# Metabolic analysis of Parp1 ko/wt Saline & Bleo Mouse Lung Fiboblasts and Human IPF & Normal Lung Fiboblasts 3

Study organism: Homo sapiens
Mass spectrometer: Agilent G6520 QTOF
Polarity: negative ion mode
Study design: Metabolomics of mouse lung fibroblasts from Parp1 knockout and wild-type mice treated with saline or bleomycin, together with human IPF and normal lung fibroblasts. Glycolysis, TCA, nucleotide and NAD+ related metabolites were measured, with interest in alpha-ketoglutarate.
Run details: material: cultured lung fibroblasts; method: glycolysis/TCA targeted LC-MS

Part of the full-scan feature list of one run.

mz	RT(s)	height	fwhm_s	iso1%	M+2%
305.021	765	2.6e3	56	-	-
222.936	765	1.4e3	34	-	-
94.925	765	1.3e3	92	-	-
116.971	767	5.0e3	85	-	-
176.983	780	4.4e3	119	12	-
959.976	780	1.9e3	56	-	-
152.938	781	2.3e3	117	-	-
223.023	785	2.4e3	22	-	-
232.923	818	3.0e3	30	-	-
249.033	826	1.6e3	7	-	-
249.028	836	1.6e3	8	-	-
983.997	837	1.3e3	10	-	-
261.058	838	1.6e3	63	-	-
959.981	839	1.3e3	29	-	-
134.897	844	1.3e3	47	-	-
134.894	846	1.3e3	28	-	-
249.031	850	1.8e3	26	-	-
288.907	855	1.6e3	59	-	-
208.933	860	4.1e3	48	-	-
210.931	862	2.3e3	35	-	-
286.910	866	3.4e3	58	-	-
232.923	870	5.1e3	54	-	-
247.040	875	5.7e3	22	12	39
256.235	875	1.7e3	119	-	-
325.018	875	1.4e3	13	-	-
807.989	878	2.0e3	400	-	-
605.996	878	1.8e3	481	-	-
778.016	880	2.4e3	27	-	-
249.032	881	1.7e3	17	-	-
780.021	882	2.6e3	44	27	-
684.081	885	4.1e3	18	31	-
698.076	885	3.9e3	34	30	-
723.058	885	2.2e3	20	-	-
720.058	886	1.8e4	22	29	-
578.026	886	4.3e3	20	24	-
619.992	887	2.5e3	24	-	-
598.011	887	1.5e3	19	-	-
540.052	888	1.6e5	19	19	4
662.099	888	5.7e4	19	26	6
562.033	888	1.0e4	20	21	6
993.651	888	5.2e3	11	84	-
662.600	888	1.6e3	14	-	-
576.028	889	1.0e4	20	22	-
722.056	889	7.6e3	22	-	-
700.072	889	1.7e3	31	-	-
755.982	904	1.3e3	101	-	-
249.034	909	2.4e3	25	-	-
261.058	914	1.3e3	49	-	-
984.003	926	1.4e3	99	-	-
256.235	927	1.3e3	17	-	-
959.975	934	1.4e3	139	-	-
249.032	937	2.0e3	43	-	-
233.926	939	1.4e3	10	-	-
325.017	944	1.3e3	63	-	-
207.068	958	2.4e3	13	-	-
119.135	959	1.3e3	24	-	-
364.888	964	1.4e3	30	-	-
208.934	971	7.9e3	110	-	-
288.908	971	3.2e3	100	-	-
312.906	974	1.3e3	55	-	-
256.235	975	1.6e3	52	-	-
232.924	979	8.6e3	104	-	-
210.931	981	3.6e3	109	-	-
234.922	981	1.8e3	79	-	-
984.004	981	1.5e3	51	-	-
286.911	983	5.9e3	106	-	-
306.077	990	1.3e3	8	-	-
364.887	990	1.3e3	41	-	-
292.891	991	1.3e3	82	-	-
233.923	994	1.8e3	86	-	-
336.896	994	1.3e3	9	-	-
134.894	1002	1.3e3	83	-	-
194.906	1009	1.8e3	46	-	-
258.920	1010	2.2e3	77	-	-
309.099	1015	1.4e3	11	-	-
173.007	1019	6.0e3	13	-	-
605.996	1019	1.4e3	32	-	-
117.018	1026	3.7e4	16	5	-
154.996	1026	1.5e3	26	-	-
73.029	1028	4.4e3	15	-	-
118.020	1028	1.6e3	10	-	-
115.003	1029	2.5e4	17	-	-
236.988	1029	6.1e3	28	16	-
274.024	1029	3.5e3	13	-	-
133.013	1030	1.1e5	17	5	1
308.991	1030	4.5e3	12	13	-
235.991	1030	1.4e3	23	-	-
71.014	1031	5.0e3	16	-	-
572.078	1031	4.0e3	17	-	-
275.021	1032	1.6e4	12	12	-
386.969	1032	3.8e3	10	22	-
314.965	1033	4.9e3	15	-	-
116.006	1033	1.8e3	12	-	-
384.997	1033	1.7e3	9	-	-
696.139	1035	5.1e3	15	29	-
286.968	1035	3.5e3	12	-	-
564.051	1035	1.3e3	8	-	-
363.031	1036	5.3e3	9	11	-
229.011	1037	6.2e4	13	6	2
542.067	1037	1.8e4	13	19	5
459.029	1037	1.4e4	9	17	6
138.980	1037	5.9e3	16	-	-
371.018	1037	3.7e3	11	15	-
286.971	1037	3.0e3	12	-	-
448.994	1037	2.4e3	11	24	-
270.967	1038	1.6e3	14	-	-
481.011	1038	1.5e3	7	-	-
429.019	1038	1.3e3	11	-	-
306.988	1039	2.0e3	15	-	-
267.037	1039	1.3e3	28	-	-
983.997	1039	1.3e3	10	37	-
78.959	1039	1.3e3	21	-	-
96.969	1040	1.5e4	19	-	-
489.039	1040	1.2e4	13	-	-
495.059	1040	3.0e3	11	-	-
437.032	1040	2.6e3	10	-	-
541.032	1040	2.5e3	18	-	-
712.135	1040	2.2e3	16	-	-
511.021	1040	1.8e3	12	-	-
678.094	1040	1.7e3	16	32	-
346.990	1042	2.2e3	18	-	-
519.050	1043	1.5e4	16	16	-
326.978	1043	1.3e4	14	9	8
207.014	1043	9.6e3	14	8	-
555.081	1043	2.5e3	13	-	-
571.042	1043	2.2e3	15	-	-
388.967	1043	1.9e3	11	-	-
490.042	1043	1.8e3	12	-	-
145.014	1043	1.6e3	20	-	-
265.042	1044	1.5e4	17	-	-
199.000	1044	4.0e3	21	-	-
256.236	1044	1.5e3	75	-	-
289.032	1045	6.7e4	18	-	-
579.070	1045	4.9e3	13	16	8
336.998	1045	1.3e3	19	-	-
549.060	1046	1.4e4	13	18	6
698.121	1046	6.7e3	19	-	-
525.069	1046	3.9e3	12	-	-
310.988	1046	2.3e3	13	-	-
291.036	1046	1.9e3	16	-	-
259.022	1047	9.1e4	18	8	-
386.999	1047	8.9e3	13	-	-
356.989	1048	1.2e4	13	8	10
290.036	1048	5.4e3	18	-	-
807.125	1048	3.1e3	27	-	-
316.979	1048	2.7e3	25	-	-
1074.186	1048	1.8e3	14	41	-
904.097	1048	1.4e3	14	-	-
255.088	1049	2.8e3	20	-	-
1066.157	1049	2.1e3	17	40	22
388.972	1049	1.7e3	9	-	-
392.071	1051	4.9e3	19	30	-
528.053	1051	2.9e3	20	-	-
784.148	1052	1.5e5	20	33	8
699.124	1052	1.9e3	19	-	-
174.940	1052	1.8e3	10	-	-
391.570	1054	1.3e4	20	-	-
806.119	1056	1.0e4	25	-	-
455.095	1056	2.4e3	17	-	-
252.914	1057	3.3e3	13	-	-
134.046	1057	2.0e3	20	-	-
783.133	1057	1.3e3	17	-	-
664.115	1058	1.3e5	14	27	7
288.949	1058	2.7e3	17	-	-
529.060	1058	2.2e3	15	31	-
686.097	1060	9.4e3	15	27	8
331.553	1060	4.0e3	16	10	-
782.132	1061	3.7e3	17	-	-
896.013	1064	1.3e3	42	-	-
346.054	1065	1.5e4	14	15	-
256.236	1065	1.3e3	49	-	-
121.030	1066	2.2e3	16	-	-
384.965	1066	2.0e3	29	26	-
165.018	1068	2.0e3	12	-	-
112.936	1074	2.7e3	16	-	-
252.922	1079	1.4e3	18	-	-
174.947	1080	5.6e3	20	-	-
312.897	1082	1.7e3	18	-	-
312.904	1090	1.4e3	10	-	-
210.931	1091	2.7e3	42	-	-
232.924	1092	5.7e3	41	-	-
286.911	1092	3.8e3	31	-	-
288.913	1092	1.6e3	9	-	-
247.042	1093	1.8e3	39	-	-
288.910	1098	1.7e3	14	-	-
984.004	1099	1.6e3	73	-	-
272.882	1102	9.2e3	20	-	-
134.894	1103	1.1e4	17	-	-
350.859	1103	1.9e3	20	-	-
136.891	1104	4.1e3	16	-	-
116.928	1104	3.3e3	16	-	-
192.910	1104	1.5e3	12	-	-
273.881	1105	2.0e3	18	-	-
274.882	1105	1.7e3	14	-	-
135.894	1105	1.4e3	19	-	-
194.905	1106	2.4e4	23	-	-
195.905	1106	4.5e3	20	-	-
136.931	1106	1.4e3	12	-	-
196.903	1107	2.6e3	18	-	-
176.895	1108	3.1e3	26	-	-
192.912	1110	1.5e3	9	-	-
384.031	1116	6.8e3	18	-	-
362.050	1118	1.8e5	16	12	-
725.106	1118	1.4e4	13	36	9
440.026	1119	6.4e3	14	20	-
747.088	1119	4.0e3	14	28	11
420.008	1120	5.3e3	20	19	48
518.004	1120	2.5e3	16	-	-
595.980	1121	1.3e3	18	27	-
289.032	1122	1.4e3	21	-	-
288.910	1132	1.9e3	17	-	-
232.924	1133	5.5e3	21	20	-
258.920	1133	2.4e3	73	-	-
247.040	1133	1.8e3	34	-	-
154.946	1134	4.1e3	120	-	-
286.911	1135	3.5e3	20	-	-
336.897	1135	1.6e3	24	30	-
208.934	1136	6.7e3	22	12	43
174.952	1137	1.3e3	39	-	-
343.071	1139	4.9e3	13	21	-
517.035	1140	4.3e3	11	-	-
456.965	1144	2.4e3	7	22	-
430.969	1144	1.7e3	8	-	-
394.952	1144	1.4e3	6	-	-
352.992	1145	2.3e3	7	-	-
984.003	1145	1.3e3	43	-	-
316.972	1146	7.2e3	8	12	-
360.978	1146	1.7e3	11	-	-
574.986	1146	1.4e3	7	-	-
177.039	1147	1.8e3	17	-	-
296.997	1148	1.0e4	17	9	-
372.970	1148	4.3e3	24	23	24
157.122	1148	1.7e3	36	-	-
275.016	1149	1.4e5	16	7	2
551.039	1149	1.5e4	12	13	-
573.022	1149	2.8e3	13	23	-
552.041	1149	2.4e3	12	-	-
378.989	1150	3.9e3	13	-	-
257.005	1151	1.9e3	18	-	-
785.150	1152	1.4e3	33	-	-
301.013	1153	3.2e3	19	-	-
116.025	1154	4.9e3	19	-	-
303.012	1154	2.4e3	19	-	-
245.006	1155	1.6e3	17	-	-
197.039	1157	3.5e4	19	-	-
1018.091	1157	6.6e3	13	38	-
784.147	1157	3.7e3	33	-	-
397.052	1157	1.5e3	14	-	-
154.997	1158	4.8e3	22	-	-
293.996	1158	2.5e3	22	-	-
984.011	1159	1.3e3	23	-	-
111.008	1160	4.1e3	24	-	-
294.992	1161	9.4e3	26	17	-
391.031	1162	1.9e4	16	15	5
764.047	1162	1.1e4	18	32	-
390.034	1162	4.7e3	17	-	-
85.029	1162	1.8e3	21	-	-
641.999	1162	1.5e3	16	-	-
191.019	1163	2.2e5	24	7	2
742.066	1163	1.5e5	17	25	7
173.008	1163	2.4e4	24	8	-
309.505	1163	7.5e3	18	25	-
117.018	1163	6.2e3	25	-	-
147.029	1163	3.7e3	21	-	-
214.995	1163	2.8e3	16	-	-
213.002	1163	1.6e3	14	-	-
620.018	1164	3.7e4	18	20	6
753.055	1164	2.1e3	13	-	-
129.019	1165	6.5e3	25	-	-
134.042	1167	1.5e3	23	-	-
928.059	1170	2.1e4	15	32	-
950.040	1170	3.9e3	14	35	-
384.001	1173	2.2e3	12	-	-
384.997	1174	7.3e3	12	12	-
377.011	1174	5.8e3	16	-	-
930.063	1174	2.1e3	14	27	-
174.952	1174	1.3e3	12	-	-
461.008	1175	2.1e3	24	-	-
206.967	1178	9.5e3	23	-	-
184.985	1179	1.7e5	19	4	2
370.977	1179	1.1e5	14	7	-
392.958	1179	8.5e3	16	8	-
96.969	1179	3.8e3	20	-	-
378.963	1180	4.6e3	12	-	-
578.951	1180	3.3e3	14	11	-
284.911	1180	2.1e3	15	-	-
377.967	1180	1.3e3	12	-	-
472.899	1181	4.1e3	12	-	-
174.948	1181	1.6e3	5	-	-
394.922	1182	2.9e4	13	13	8
372.979	1182	3.7e3	18	-	-
456.940	1182	1.5e3	13	-	-
262.961	1183	3.6e3	16	-	-
226.941	1184	1.5e4	35	-	-
340.962	1184	3.9e3	10	-	-
364.912	1184	1.8e3	10	-	-
304.921	1184	1.4e3	12	-	-
288.958	1185	4.4e3	19	11	8
366.936	1186	3.1e3	16	-	-
454.889	1187	2.0e3	13	24	-
352.967	1188	1.9e4	9	8	5
264.950	1188	2.1e3	8	-	-
227.942	1188	1.5e3	38	-	-
376.912	1189	1.2e4	20	14	-
174.952	1189	1.9e3	17	-	-
157.122	1189	1.7e3	33	-	-
358.902	1189	1.4e3	21	-	-
286.914	1192	1.3e3	10	-	-
984.002	1193	1.3e3	146	-	-
244.951	1195	1.5e4	27	-	-
208.935	1195	1.5e3	19	-	-
166.974	1196	4.4e4	19	5	2
334.956	1196	2.6e4	16	11	-
436.878	1196	2.8e3	20	-	-
148.963	1197	8.9e3	20	-	-
156.936	1197	5.4e3	27	-	-
246.944	1197	3.3e3	18	-	-
78.959	1198	1.6e4	19	-	-
157.120	1200	1.4e3	5	-	-
174.949	1201	2.2e3	18	-	-
245.953	1202	1.7e3	27	-	-
594.001	1205	2.0e3	13	-	-
174.953	1207	2.1e3	51	-	-
449.005	1207	1.3e3	20	-	-
157.122	1208	1.5e3	162	-	-
322.928	1209	7.0e3	21	18	13
426.021	1210	1.9e5	17	13	3
448.002	1210	9.6e3	18	-	-
853.049	1210	7.3e3	13	32	10
875.030	1210	1.9e3	13	32	-
158.925	1210	1.6e3	16	-	-
408.011	1210	1.3e3	17	-	-
483.979	1211	2.0e3	18	-	-
346.054	1211	1.8e3	17	-	-
400.906	1212	1.9e3	29	-	-
503.997	1213	6.6e3	17	22	-
441.039	1213	5.2e3	18	-	-
485.982	1213	1.3e3	14	-	-
294.992	1214	2.9e3	19	-	-
581.971	1214	1.8e3	14	-	-
234.915	1214	1.8e3	29	-	-
362.048	1215	1.4e3	49	-	-
366.937	1217	1.4e3	18	-	-
372.969	1218	2.9e3	42	-	-
173.957	1222	1.4e3	51	-	-
173.003	1223	2.6e3	30	-	-
312.909	1224	1.4e3	20	-	-
286.910	1225	3.0e3	26	19	-
208.934	1226	5.9e3	26	-	-
232.924	1226	5.1e3	31	-	-
210.931	1226	2.5e3	29	-	-
234.918	1228	1.4e3	26	-	-
288.912	1231	1.5e3	14	-	-
272.882	1232	1.3e3	24	-	-
330.917	1233	1.4e3	38	-	-
367.017	1235	1.3e3	16	-	-
96.969	1237	1.3e3	17	-	-
458.920	1240	2.2e3	13	-	-
338.987	1241	7.5e4	17	8	3
360.969	1241	6.8e3	18	9	-
398.954	1242	4.1e3	15	17	-
340.937	1246	1.4e3	16	-	-
366.935	1249	1.7e3	46	-	-
424.556	1251	1.8e3	18	-	-
850.098	1253	3.0e3	4	-	-
472.526	1256	2.8e3	22	-	-
336.030	1256	1.5e3	6	30	-
464.000	1256	1.4e3	16	-	-
852.080	1256	1.4e3	20	-	-
830.098	1257	9.9e3	21	34	-
850.078	1257	3.9e3	14	-	-
442.015	1258	2.9e4	18	14	5
511.514	1258	2.0e3	26	49	-
395.547	1258	1.3e3	21	-	-
808.117	1259	1.8e5	19	27	11
403.554	1259	1.2e5	20	31	-
433.537	1259	5.6e3	21	51	-
778.103	1259	3.7e3	19	-	-
792.103	1259	1.6e3	20	36	-
336.026	1259	1.6e3	11	28	-
928.050	1259	1.5e3	16	-	-
414.545	1260	4.8e3	23	41	-
760.075	1260	2.6e3	17	35	-
728.149	1260	2.6e3	21	42	16
851.079	1260	1.4e3	18	-	-
832.068	1261	6.1e3	19	34	19
134.046	1261	4.9e3	24	-	-
798.088	1261	4.4e3	20	33	19
673.062	1261	1.7e3	20	35	-
776.107	1262	3.4e4	18	29	-
388.544	1262	4.5e3	19	12	-
910.038	1262	1.9e3	19	-	-
387.549	1263	2.7e4	19	28	-
407.549	1263	1.3e3	22	-	-
758.059	1264	1.5e3	16	-	-
380.542	1265	4.0e3	18	-	-
398.539	1265	1.9e3	20	-	-
744.081	1268	2.7e4	27	26	10
340.940	1269	1.3e3	23	-	-
767.104	1271	3.0e3	20	-	-
